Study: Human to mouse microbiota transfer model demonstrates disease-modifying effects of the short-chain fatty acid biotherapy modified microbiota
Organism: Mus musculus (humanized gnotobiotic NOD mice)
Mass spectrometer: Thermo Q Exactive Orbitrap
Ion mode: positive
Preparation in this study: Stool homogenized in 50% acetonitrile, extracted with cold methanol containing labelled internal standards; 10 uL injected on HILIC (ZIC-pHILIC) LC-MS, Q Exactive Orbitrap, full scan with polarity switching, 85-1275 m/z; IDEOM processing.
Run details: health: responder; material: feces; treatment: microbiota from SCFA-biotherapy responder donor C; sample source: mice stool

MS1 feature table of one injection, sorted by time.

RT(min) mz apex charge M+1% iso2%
3.77 666.4593 1.7e6 - - -
3.77 658.4120 1.6e6 - - -
3.77 702.9398 1.3e6 - - -
3.79 462.2605 5.4e6 - - -
3.79 557.2974 4.8e6 - - -
3.79 476.2398 1.9e6 - - -
3.79 406.2963 1.7e6 - - -
3.79 504.3696 1.6e6 - - -
3.79 269.2118 1.5e6 - - -
3.79 177.0552 1.4e6 - - -
3.79 301.2936 1.1e6 - - -
3.80 559.3127 1.8e6 - - -
3.80 647.5102 1.3e6 1 52 -
3.80 149.1329 1.1e6 - - -
3.82 484.2683 3.6e6 - - -
3.82 482.2239 1.9e6 - - -
3.82 870.5209 1.5e6 - - -
3.83 319.1907 2.9e6 1 28 -
3.83 550.3417 2.5e6 1 38 -
3.83 592.3728 1.8e6 - - -
3.83 548.3503 1.7e6 - - -
3.83 463.2639 1.6e6 - - -
3.83 149.0237 1.6e6 - - -
3.83 378.2365 1.6e6 - - -
3.83 703.4100 1.5e6 - - -
3.83 259.1910 1.1e6 - - -
3.85 158.1544 2.9e6 - - -
3.85 633.3535 2.2e6 - - -
3.85 379.1718 1.8e6 - - -
3.85 533.3405 1.4e6 - - -
3.85 658.9134 1.2e6 - - -
3.85 471.3110 1.1e6 - - -
3.85 542.2712 1.0e6 - - -
3.86 636.3999 1.7e6 - - -
3.86 746.4643 1.2e6 - - -
3.86 358.2698 1.2e6 - - -
3.88 489.3112 4.9e6 - - -
3.88 305.2498 1.9e6 - - -
3.88 445.2897 1.7e6 - - -
3.88 424.3665 1.3e6 - - -
3.88 485.2719 1.3e6 - - -
3.88 883.4131 1.3e6 - - -
3.89 470.2539 1.1e6 - - -
3.91 561.2919 3.4e6 - - -
3.91 228.1963 3.3e6 - - -
3.91 614.3863 1.6e6 - - -
3.91 398.2742 1.4e6 - - -
3.92 414.1945 2.5e6 - - -
3.92 518.3296 1.8e6 - - -
3.92 358.1321 1.5e6 - - -
3.92 464.3134 1.2e6 - - -
3.92 370.1677 1.2e6 - - -
3.92 402.2033 1.0e6 - - -
3.94 363.1665 2.8e6 - - -
3.94 553.3410 2.8e6 - - -
3.94 133.0862 2.5e6 - - -
3.94 268.2275 2.0e6 - - -
3.94 406.2339 1.3e6 - - -
3.94 286.2747 1.3e6 - - -
3.95 380.1920 4.4e6 1 23 -
3.95 586.2949 3.1e6 - - -
3.95 525.2726 2.8e6 - - -
3.95 325.2742 2.2e6 - - -
3.95 517.3328 2.0e6 - - -
3.95 307.2638 1.7e6 - - -
3.95 696.4358 1.5e6 - - -
3.95 89.0599 1.3e6 - - -
3.95 464.2410 1.1e6 - - -
3.95 285.2989 1.1e6 - - -
3.97 587.3064 2.0e6 - - -
3.97 487.3430 1.1e6 - - -
3.97 277.1815 1.1e6 - - -
3.98 523.3608 2.8e6 - - -
3.98 145.1227 1.8e6 - - -
3.98 391.2854 1.6e6 - - -
3.98 359.2794 1.3e6 - - -
3.98 828.5157 1.3e6 - - -
4.00 217.1077 1.6e6 - - -
4.00 503.2878 1.5e6 - - -
4.01 480.3096 3.6e6 - - -
4.01 392.2185 2.6e6 - - -
4.01 289.2938 1.5e6 - - -
4.01 304.2852 1.5e6 - - -
4.03 234.1491 4.8e6 - - -
4.03 568.3420 4.5e6 - - -
4.03 478.2933 4.3e6 1 33 -
4.03 339.2534 2.8e6 - - -
4.03 412.1799 2.7e6 - - -
4.03 271.2276 2.5e6 - - -
4.03 436.2448 1.9e6 - - -
4.03 323.2586 1.9e6 - - -
4.03 408.3121 1.8e6 - - -
4.03 325.2501 1.6e6 - - -
4.03 396.2134 1.4e6 - - -
4.03 589.3023 1.4e6 - - -
4.03 418.2334 1.2e6 - - -
4.03 251.1860 1.1e6 - - -
4.03 784.4895 1.1e6 - - -
4.04 363.1953 4.9e6 - - -
4.04 524.3711 4.2e6 1 43 -
4.04 163.1334 3.1e6 - - -
4.04 253.2168 2.0e6 - - -
4.04 233.1324 2.0e6 - - -
4.04 487.2557 1.3e6 - - -
4.06 289.2381 2.6e6 - - -
4.06 438.2985 1.4e6 - - -
4.06 423.2755 1.2e6 - - -
4.06 544.3425 1.2e6 - - -
4.07 229.1441 4.0e6 1 19 -
4.07 570.3589 2.2e6 - - -
4.07 316.3215 2.1e6 - - -
4.07 344.2566 2.0e6 - - -
4.07 680.4237 1.5e6 - - -
4.07 893.5629 1.4e6 - - -
4.07 482.3249 1.3e6 - - -
4.07 740.4638 1.2e6 - - -
4.09 333.2642 5.2e6 1 22 -
4.09 249.1490 1.7e6 - - -
4.09 562.2976 1.2e6 - - -
4.09 429.2058 1.2e6 - - -
4.10 341.2690 2.3e6 - - -
4.10 414.2603 1.5e6 - - -
4.10 424.2816 1.5e6 - - -
4.10 532.3159 1.4e6 - - -
4.10 481.3135 1.1e6 - - -
4.12 478.2562 4.0e6 1 34 -
4.12 400.1799 1.5e6 - - -
4.12 528.3083 1.2e6 - - -
4.12 476.2751 1.2e6 - - -
4.13 652.4126 1.1e6 - - -
4.13 494.3231 1.1e6 - - -
4.15 374.2297 2.0e6 - - -
4.15 313.1769 1.4e6 - - -
4.15 472.3518 1.2e6 - - -
4.15 542.3264 1.0e6 - - -
4.16 441.2024 3.3e6 - - -
4.16 412.2706 2.0e6 - - -
4.16 321.2430 1.7e6 - - -
4.16 608.3867 1.4e6 - - -
4.16 423.3181 1.3e6 - - -
4.16 452.2763 1.2e6 - - -
4.16 493.2384 1.1e6 - - -
4.16 474.3025 1.1e6 - - -
4.16 480.3447 1.1e6 - - -
4.16 489.3579 1.1e6 - - -
4.18 372.1852 1.4e6 - - -
4.18 434.2288 1.1e6 - - -
4.18 564.3600 1.1e6 - - -
4.18 555.3143 1.1e6 - - -
4.19 497.3461 4.8e6 1 27 -
4.19 740.6560 1.4e6 - - -
4.21 422.3095 4.7e6 - - -
4.22 346.2590 4.6e6 1 30 -
4.22 573.2941 1.6e6 - - -
4.22 335.2222 1.3e6 - - -
4.22 445.2356 1.3e6 - - -
4.24 279.1719 3.2e6 - - -
4.24 531.3136 3.0e6 - - -
4.24 410.3273 2.6e6 - - -
4.24 353.2327 1.8e6 - - -
4.24 368.2433 1.1e6 - - -
4.25 492.2355 3.3e6 - - -
4.25 459.3832 2.6e6 - - -
4.25 575.3090 1.9e6 - - -
4.25 377.2319 1.4e6 - - -
4.25 379.2479 1.3e6 - - -
4.25 265.1807 1.1e6 - - -
4.27 471.3466 3.1e6 - - -
4.27 680.5184 2.1e6 - - -
4.27 505.2670 2.1e6 - - -
4.27 553.2959 1.6e6 - - -
4.27 443.3822 1.3e6 - - -
4.28 359.2221 1.5e6 - - -
4.28 476.3070 1.4e6 - - -
4.28 370.2341 1.4e6 - - -
4.28 432.2814 1.3e6 - - -
4.30 498.2876 3.6e6 - - -
4.30 360.2138 2.9e6 - - -
4.30 376.2239 2.5e6 - - -
4.30 567.3196 1.9e6 - - -
4.30 517.3020 1.5e6 - - -
4.30 330.2392 1.3e6 - - -
4.31 535.3317 3.6e6 - - -
4.33 410.2913 1.6e6 - - -
4.35 413.1746 2.6e6 - - -
4.35 491.3741 1.3e6 - - -
4.36 180.1024 3.3e6 - - -
4.36 955.5704 1.6e6 - - -
4.36 969.5858 1.0e6 - - -
4.38 482.3611 2.9e6 - - -
4.38 473.3629 2.1e6 - - -
4.38 797.4697 1.5e6 - - -
4.38 456.2988 1.5e6 - - -
4.38 475.3787 1.3e6 - - -
4.38 394.2276 1.1e6 - - -
4.39 351.2169 1.3e6 - - -
4.41 412.2441 2.5e6 1 36 -
4.42 471.2822 2.1e6 - - -
4.42 614.2321 1.2e6 - - -
4.44 146.1179 1.5e6 - - -
